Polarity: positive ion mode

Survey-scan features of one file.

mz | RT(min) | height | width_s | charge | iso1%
140.956 | 11.54 | 7.1e0 | 4 | - | -
488.258 | 11.55 | 2.1e1 | 12 | - | -
561.199 | 11.55 | 1.9e1 | 4 | - | -
505.263 | 11.55 | 1.3e1 | 6 | - | -
338.268 | 11.55 | 8.5e0 | 5 | - | -
154.990 | 11.56 | 2.1e1 | 6 | - | -
141.000 | 11.56 | 1.9e1 | 4 | - | -
153.980 | 11.56 | 8.5e0 | 6 | - | -
101.506 | 11.56 | 8.1e0 | 4 | - | -
112.517 | 11.57 | 1.6e1 | 9 | - | -
114.976 | 11.57 | 8.5e0 | 5 | - | -
186.963 | 11.58 | 3.3e1 | 7 | - | -
831.364 | 11.58 | 9.6e0 | 4 | - | -
110.019 | 11.59 | 4.4e1 | 79 | - | -
156.992 | 11.59 | 1.3e1 | 7 | - | -
114.015 | 11.60 | 7.1e0 | 13 | - | -
537.307 | 11.61 | 2.4e1 | 3 | - | -
452.253 | 11.61 | 1.2e1 | 5 | - | -
469.238 | 11.63 | 4.2e1 | 9 | - | -
100.013 | 11.63 | 1.2e1 | 17 | - | -
333.246 | 11.64 | 4.5e1 | 4 | - | -
619.277 | 11.64 | 1.5e1 | 4 | - | -
154.998 | 11.64 | 2.0e1 | 4 | - | -
558.182 | 11.64 | 1.1e1 | 5 | - | -
336.262 | 11.66 | 2.6e1 | 3 | - | -
145.931 | 11.66 | 1.0e1 | 6 | - | -
101.075 | 11.66 | 1.0e1 | 5 | - | -
102.011 | 11.66 | 7.1e0 | 5 | - | -
144.991 | 11.67 | 9.2e0 | 6 | - | -
353.273 | 11.68 | 5.1e1 | 9 | - | -
130.967 | 11.68 | 2.6e1 | 4 | - | -
279.235 | 11.70 | 4.7e1 | 8 | - | -
532.375 | 11.71 | 1.3e1 | 5 | - | -
139.990 | 11.72 | 4.5e1 | 18 | - | -
522.288 | 11.73 | 2.3e1 | 6 | - | -
100.012 | 11.74 | 1.6e1 | 3 | - | -
579.301 | 11.75 | 2.8e1 | 5 | - | -
178.994 | 11.75 | 8.1e0 | 4 | - | -
114.976 | 11.76 | 9.1e0 | 3 | - | -
128.953 | 11.77 | 2.8e1 | 23 | - | -
130.968 | 11.77 | 2.2e1 | 4 | - | -
112.966 | 11.79 | 1.3e1 | 6 | - | -
201.011 | 11.79 | 1.2e1 | 3 | - | -
223.985 | 11.79 | 1.1e1 | 4 | - | -
149.949 | 11.79 | 8.1e0 | 3 | - | -
282.915 | 11.80 | 8.3e0 | 3 | - | -
125.971 | 11.80 | 7.1e0 | 4 | - | -
114.016 | 11.82 | 1.0e1 | 5 | - | -
113.966 | 11.83 | 5.3e1 | 46 | - | -
489.267 | 11.83 | 2.0e1 | 7 | - | -
366.380 | 11.85 | 2.8e1 | 4 | - | -
597.315 | 11.86 | 2.0e1 | 11 | - | -
496.344 | 11.86 | 1.7e1 | 7 | - | -
143.966 | 11.86 | 3.1e1 | 4 | - | -
101.073 | 11.86 | 1.2e1 | 11 | - | -
165.986 | 11.88 | 1.3e1 | 5 | - | -
158.962 | 11.89 | 5.6e1 | 19 | - | -
154.990 | 11.89 | 2.9e1 | 4 | - | -
128.955 | 11.89 | 2.5e1 | 8 | - | -
140.995 | 11.89 | 1.9e1 | 5 | - | -
616.479 | 11.89 | 1.1e1 | 5 | - | -
184.987 | 11.90 | 3.2e1 | 23 | - | -
616.464 | 11.90 | 1.1e1 | 9 | - | -
572.434 | 11.91 | 2.4e1 | 9 | - | -
101.009 | 11.91 | 8.0e0 | 7 | - | -
433.242 | 11.91 | 1.3e1 | 4 | - | -
101.511 | 11.91 | 1.0e1 | 5 | - | -
528.416 | 11.92 | 3.3e1 | 12 | - | -
171.998 | 11.92 | 9.0e0 | 6 | - | -
130.968 | 11.93 | 2.3e1 | 6 | - | -
117.961 | 11.93 | 1.5e1 | 9 | - | -
102.090 | 11.93 | 9.8e0 | 4 | - | -
201.012 | 11.94 | 8.1e0 | 4 | - | -
484.392 | 11.95 | 5.4e1 | 6 | - | -
454.377 | 11.95 | 3.7e1 | 5 | - | -
182.970 | 11.95 | 2.5e1 | 7 | - | -
100.013 | 11.95 | 1.7e1 | 10 | - | -
441.366 | 11.95 | 1.5e1 | 4 | - | -
411.355 | 11.95 | 1.0e1 | 5 | - | -
471.261 | 11.95 | 7.1e0 | 4 | - | -
523.302 | 11.95 | 7.1e0 | 6 | - | -
143.961 | 11.96 | 3.0e1 | 4 | - | -
313.239 | 11.96 | 2.6e1 | 8 | - | -
367.319 | 11.96 | 7.1e0 | 5 | - | -
115.966 | 11.97 | 3.0e1 | 25 | - | -
423.344 | 11.97 | 2.4e1 | 8 | - | -
291.257 | 11.97 | 2.3e1 | 3 | - | -
393.325 | 11.97 | 1.0e1 | 6 | - | -
327.252 | 11.97 | 9.1e0 | 3 | - | -
440.366 | 11.97 | 5.3e1 | 13 | - | -
468.383 | 11.97 | 2.7e1 | 5 | - | -
371.289 | 11.97 | 1.1e1 | 4 | - | -
555.405 | 11.97 | 7.1e0 | 8 | - | -
379.312 | 11.98 | 4.9e1 | 6 | - | -
410.355 | 11.98 | 4.6e1 | 13 | - | -
245.883 | 11.98 | 1.0e1 | 5 | - | -
183.966 | 11.98 | 7.1e0 | 5 | - | -
128.951 | 12.00 | 1.9e1 | 4 | - | -
433.246 | 12.01 | 1.3e1 | 8 | - | -
112.521 | 12.02 | 2.6e1 | 4 | - | -
